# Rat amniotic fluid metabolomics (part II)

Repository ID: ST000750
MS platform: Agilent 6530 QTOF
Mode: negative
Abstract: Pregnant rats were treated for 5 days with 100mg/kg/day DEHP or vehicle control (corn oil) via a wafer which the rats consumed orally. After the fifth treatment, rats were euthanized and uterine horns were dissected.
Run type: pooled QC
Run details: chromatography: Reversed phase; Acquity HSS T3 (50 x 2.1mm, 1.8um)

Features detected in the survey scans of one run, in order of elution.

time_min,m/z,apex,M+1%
24.31,696.496,3.2e3,50
24.31,708.500,2.6e3,48
24.31,806.500,1.6e3,69
24.31,887.550,1.5e3,-
24.36,742.539,1.8e3,-
24.38,768.554,1.5e3,49
24.40,572.481,3.2e3,45
24.41,876.576,3.0e3,68
24.41,888.511,2.6e3,63
24.41,663.410,1.7e3,-
24.42,870.548,7.6e3,59
24.43,932.517,2.4e3,60
24.43,148.929,1.4e3,-
24.44,231.931,1.9e3,-
24.44,776.531,1.7e3,58
24.45,842.547,7.7e3,46
24.45,920.563,6.8e3,52
24.45,734.513,3.3e3,-
24.45,832.516,2.2e3,-
24.45,938.526,2.0e3,66
24.46,217.952,8.4e3,21
24.46,129.936,7.4e3,-
24.46,982.532,2.0e3,60
24.46,788.975,3.9e3,-
24.46,159.948,2.1e3,-
24.47,790.559,7.7e3,-
24.48,173.928,8.3e3,-
24.48,115.956,1.5e3,-
24.50,836.576,1.6e3,-
24.51,596.294,2.2e3,30
24.51,558.302,1.8e3,40
24.51,990.698,1.5e3,90
24.51,958.535,3.6e3,50
24.51,545.294,2.4e3,49
24.51,134.866,2.4e3,-
24.51,242.943,1.8e3,-
24.51,164.926,1.6e3,-
24.52,896.561,1.1e4,50
24.52,132.868,2.5e3,-
24.52,248.965,1.5e3,-
24.53,606.323,4.4e3,37
24.53,914.523,2.8e3,69
24.54,519.406,9.6e3,32
24.54,840.577,5.8e3,56
24.54,132.939,4.8e3,-
24.54,98.939,4.4e3,-
24.54,557.453,3.8e3,39
24.54,379.269,3.6e3,25
24.54,134.892,2.8e3,-
24.54,561.487,2.6e3,51
24.54,504.267,2.2e3,-
24.54,221.947,2.0e3,-
24.54,509.375,1.8e3,-
24.54,507.360,1.6e3,-
24.54,429.372,1.5e3,-
24.55,687.545,9.1e3,40
24.55,894.447,7.4e3,50
24.55,598.498,6.1e3,55
24.55,808.515,5.3e3,47
24.55,738.512,5.3e3,56
24.55,277.145,5.3e3,-
24.55,507.273,4.4e3,31
24.55,779.548,4.3e3,35
24.55,607.459,3.2e3,-
24.55,293.179,3.2e3,21
24.55,864.574,2.8e3,52
24.55,391.288,2.5e3,-
24.55,888.518,2.4e3,-
24.55,351.250,2.4e3,-
24.55,179.056,2.4e3,-
24.55,672.498,2.2e3,42
24.55,311.169,1.9e3,-
24.55,479.285,1.9e3,-
24.55,386.238,1.8e3,-
24.55,142.929,1.7e3,-
24.55,660.499,1.7e3,-
24.55,844.575,1.6e3,-
24.55,795.560,1.6e3,-
24.55,136.895,1.6e3,-
24.55,705.546,1.5e3,71
24.55,771.529,1.4e3,-
24.55,913.713,1.4e3,69
24.56,485.273,1.0e4,-
24.56,393.374,1.0e4,29
24.56,833.521,9.5e3,-
24.56,146.925,9.3e3,-
24.56,486.278,7.5e3,38
24.56,255.232,7.4e3,22
24.56,192.928,7.0e3,-
24.56,619.290,5.5e3,36
24.56,663.411,5.5e3,39
24.56,714.512,5.3e3,-
24.56,102.934,4.6e3,-
24.56,931.724,4.5e3,58
24.56,657.473,4.2e3,-
24.56,461.362,3.9e3,36
24.56,661.397,3.8e3,43
24.56,528.274,3.7e3,55
24.56,762.518,3.5e3,-
24.56,110.976,3.5e3,-
24.56,323.220,3.4e3,-
24.56,194.924,3.3e3,-
24.56,541.304,3.3e3,-
24.56,148.929,3.3e3,-
24.56,531.274,3.1e3,31
24.56,403.164,3.0e3,30
24.56,542.292,3.0e3,-
24.56,659.391,2.9e3,-
24.56,800.595,2.9e3,-
24.56,781.564,2.7e3,-
24.56,788.535,2.7e3,-
24.56,543.296,2.5e3,35
24.56,595.292,2.4e3,-
24.56,797.554,2.4e3,-
24.56,760.537,2.2e3,-
24.56,881.524,2.1e3,66
24.56,281.247,1.9e3,-
24.56,911.567,1.8e3,-
24.56,939.726,1.8e3,60
24.56,117.929,1.8e3,-
24.56,889.708,1.7e3,58
24.56,883.534,1.7e3,-
24.56,691.534,1.6e3,57
24.56,571.295,1.6e3,45
24.56,113.989,1.6e3,-
24.56,279.233,1.5e3,-
24.56,728.524,7.8e3,46
24.56,283.264,6.5e3,21
24.56,495.316,2.6e3,28
24.56,431.194,2.4e3,-
24.56,789.555,2.2e3,-
24.56,658.488,2.1e3,-
24.56,377.272,2.0e3,23
24.56,190.928,2.0e3,-
24.56,710.514,1.9e3,53
24.56,662.396,1.6e3,-
24.57,832.532,3.5e3,-
24.57,789.546,2.5e3,-
24.57,674.513,1.9e3,-
24.58,870.445,1.1e4,50
24.58,596.527,3.0e3,54
24.59,724.873,7.2e3,-
24.59,792.527,5.6e3,-
24.59,596.523,3.0e3,55
24.59,562.297,2.8e3,-
24.60,842.560,3.3e3,-
24.60,800.542,2.8e3,-
24.61,752.525,1.1e4,53
24.61,754.537,4.6e3,38
24.61,574.497,3.1e3,35
24.61,822.441,3.1e3,68
24.61,115.920,1.5e3,-
24.61,518.289,1.5e3,-
24.61,878.586,4.2e3,57
24.61,134.885,3.1e3,-
24.61,843.576,2.7e3,-
24.61,633.474,1.9e3,-
24.61,552.272,1.7e3,38
24.64,840.569,9.4e3,55
24.66,851.627,1.9e3,-
24.66,846.549,4.9e3,49
24.66,768.533,3.6e3,50
24.66,118.925,2.1e3,-
24.66,908.531,2.0e3,-
24.67,766.513,6.2e3,50
24.67,584.511,2.0e3,-
24.67,916.526,1.7e3,49
24.67,573.431,1.5e3,-
24.68,173.929,8.7e3,-
24.68,583.459,2.5e3,-
24.68,449.361,1.5e3,-
24.69,174.955,9.0e3,-
24.69,381.373,7.1e3,31
24.69,242.943,2.7e3,-
24.69,163.898,2.2e3,-
24.69,164.927,1.8e3,-
24.70,217.952,1.0e4,-
24.70,596.526,3.4e3,44
24.70,884.559,3.3e3,-
24.70,159.948,2.6e3,-
24.70,806.553,2.4e3,54
24.70,119.910,1.5e3,-
24.71,115.956,2.7e3,-
24.71,134.865,2.5e3,-
24.71,231.932,1.9e3,-
24.71,984.539,1.5e3,50
24.71,922.573,3.7e3,55
24.71,844.562,2.5e3,54
24.72,836.581,1.1e4,55
24.72,218.953,2.2e3,-
24.72,942.540,1.9e3,52
24.72,904.574,1.6e3,56
24.73,880.572,5.3e3,53
24.73,869.599,1.9e3,-
24.74,791.566,2.9e3,-
24.76,584.526,2.3e3,49
24.76,896.462,2.3e3,65
24.77,862.575,2.6e3,54
24.79,788.581,7.1e3,54
24.80,367.358,5.5e3,34
24.80,683.490,4.6e3,46
24.80,515.288,1.9e3,27
24.81,633.473,2.9e3,47
24.81,725.763,1.8e3,-
24.81,435.344,1.7e3,31
24.81,890.522,3.3e3,59
24.82,798.546,4.7e3,44
24.83,872.563,9.8e3,54
24.83,760.529,8.3e3,46
24.83,824.581,1.6e3,53
24.84,934.533,3.1e3,56
24.85,659.490,8.2e3,47
24.85,862.561,2.5e3,40
24.85,940.545,1.7e3,-
24.86,777.607,2.6e3,-
24.86,159.948,2.5e3,-
24.86,750.779,1.9e3,-
24.86,859.527,1.8e3,-
24.87,829.592,2.1e3,-
24.88,609.474,7.6e3,45
24.88,827.628,5.6e3,-
24.88,964.535,1.5e3,67
24.89,946.579,5.4e3,66
24.89,599.445,4.4e3,38
24.89,828.602,4.4e3,-
24.89,868.564,4.2e3,56
24.89,906.583,2.8e3,59
24.89,818.547,1.6e3,-
24.90,231.931,2.7e3,-
24.90,277.144,1.5e3,-
24.91,217.952,1.0e4,21
24.91,649.460,2.9e3,54
24.91,242.943,2.7e3,-
24.91,362.945,1.7e3,-
24.91,134.890,1.7e3,-
24.91,203.973,1.6e3,-
24.91,119.909,1.6e3,-
24.91,842.592,3.4e3,57
24.91,802.570,2.0e3,-
24.91,163.898,1.7e3,-
24.91,164.927,1.7e3,-
24.91,118.925,1.7e3,-
24.92,814.595,7.4e3,44
24.92,898.579,4.0e3,57
24.92,789.609,2.5e3,-
24.92,115.956,2.0e3,-
24.92,960.548,1.7e3,47
24.94,922.579,7.0e3,58
24.94,833.539,3.4e3,-
24.95,834.528,4.9e3,48
24.95,984.548,2.5e3,55
24.96,844.563,1.0e4,51
24.97,762.554,4.6e3,49
24.97,940.537,2.7e3,67
24.98,914.475,1.7e3,62
25.01,776.559,5.8e3,47
25.01,712.529,7.8e3,43
25.03,890.473,1.8e3,59
25.04,810.528,2.0e3,47
25.05,833.588,8.9e3,-
25.06,857.525,3.6e3,51
25.06,916.538,3.4e3,63
25.07,853.644,6.4e3,-
25.07,834.559,2.1e3,-
25.07,781.563,1.6e3,-
25.08,395.390,5.4e3,32
25.08,463.377,1.5e3,34
25.09,625.461,5.6e3,47
25.09,800.621,2.9e3,51
25.10,960.550,4.4e3,62
25.11,966.563,2.6e3,58
25.11,600.512,2.3e3,55
25.12,868.648,1.5e3,61
25.13,764.579,6.3e3,52
25.13,709.505,4.4e3,50
25.13,815.625,2.7e3,-
25.13,870.582,2.4e3,62
25.13,203.972,2.2e3,-
25.14,173.926,1.1e4,-
25.14,173.956,5.7e3,-
25.14,948.591,3.5e3,60
25.14,231.931,2.9e3,-
25.14,699.477,2.1e3,-
25.15,838.596,4.3e3,52
25.15,752.551,3.5e3,-
25.15,888.557,2.2e3,-
25.15,768.536,1.9e3,-
25.16,788.581,9.7e3,50
25.16,131.047,1.9e3,-
25.17,805.588,1.6e3,-
25.19,818.592,1.0e4,59
25.19,857.598,6.6e3,-
25.19,428.187,2.6e3,34
25.19,802.568,1.9e3,-
25.19,362.944,1.8e3,38
25.21,134.891,4.4e3,-
25.22,842.537,3.8e3,53
25.22,862.587,2.3e3,51
25.22,864.609,1.5e3,-
25.23,381.373,2.1e3,24
25.23,904.511,1.6e3,70
25.23,227.201,1.5e3,-
25.24,465.305,6.0e3,36
25.24,833.522,3.4e3,-
25.24,101.024,2.2e3,-
25.24,248.965,2.2e3,-
25.25,841.638,5.6e3,-
25.25,575.445,3.0e3,38
25.26,816.614,3.2e3,59
25.27,826.643,1.0e4,46
25.27,685.506,1.0e4,50
25.27,992.579,2.3e3,66
25.27,914.568,2.1e3,-
25.28,780.572,1.5e3,-
25.29,173.929,1.0e4,-
25.29,846.580,8.5e3,53
25.29,986.565,4.0e3,64
25.29,134.865,2.1e3,-
25.29,585.476,1.5e3,45
25.30,636.557,9.5e3,43
25.30,702.545,3.6e3,41
25.30,942.555,3.0e3,70
25.31,924.593,1.1e4,62
25.31,792.560,8.6e3,54
25.32,840.611,4.8e3,65
25.33,880.605,9.6e3,57
25.34,838.597,7.9e3,49
25.36,818.534,9.2e3,53
25.36,850.477,2.2e3,61
25.36,800.558,1.7e3,58
25.37,871.614,4.2e3,63
25.37,654.478,2.4e3,-
25.37,887.551,1.5e3,-
25.38,852.657,9.4e3,59
25.38,793.597,3.3e3,-
25.38,889.573,1.4e3,73
25.39,842.628,4.7e3,55
25.39,939.602,2.3e3,52
25.39,933.587,1.9e3,62
25.39,594.546,1.9e3,43
25.40,938.600,2.0e3,-
25.41,794.543,3.8e3,-
25.41,796.568,2.0e3,48
25.42,806.593,9.8e3,50
25.42,814.599,6.6e3,57
25.42,864.610,3.0e3,56
25.42,248.964,1.9e3,-
25.43,874.584,2.3e3,52
25.45,652.497,2.9e3,-
25.45,277.147,2.2e3,16
25.46,611.488,4.3e3,43
25.47,844.605,3.7e3,55
25.49,866.626,2.6e3,66
25.49,965.619,2.2e3,-
25.51,776.559,1.0e4,47
25.52,976.583,1.7e3,60
25.52,207.923,1.6e3,-
25.52,675.475,1.5e3,55
25.53,908.599,4.3e3,61
25.53,970.571,1.8e3,64
25.54,872.679,2.0e3,59
25.54,134.863,1.9e3,-
25.54,926.562,1.6e3,62
25.56,897.631,9.1e3,47
25.56,752.559,8.9e3,47
25.56,819.614,6.2e3,56
25.56,959.603,3.3e3,66
25.56,915.590,2.8e3,66
25.56,362.944,1.5e3,-
25.57,887.580,2.2e3,-
25.57,886.555,2.1e3,-
25.59,901.597,6.1e3,37
25.60,962.566,4.0e3,55
25.60,159.948,3.6e3,-
25.60,963.710,1.6e3,58
25.61,794.570,4.6e3,60
25.61,728.560,1.9e3,57
25.62,129.936,1.0e4,-
25.62,918.554,3.8e3,60
25.62,968.580,2.3e3,61
25.62,890.572,2.1e3,52
25.62,822.582,9.0e3,48
25.62,816.612,3.5e3,64
25.62,767.606,3.4e3,49
25.63,950.609,1.8e3,60
25.64,115.956,2.7e3,-
25.67,661.504,5.6e3,47
25.67,651.476,3.7e3,43
25.67,861.553,1.6e3,-
25.67,687.521,1.5e3,-
25.69,845.631,1.1e4,53
25.69,866.628,3.2e3,60
25.69,778.574,2.8e3,49
25.70,985.619,6.1e3,56
25.71,941.605,5.8e3,75
25.71,752.560,5.3e3,52
25.71,688.587,3.7e3,46
25.71,913.618,2.6e3,65
25.72,991.635,3.5e3,54
25.72,870.666,2.8e3,61
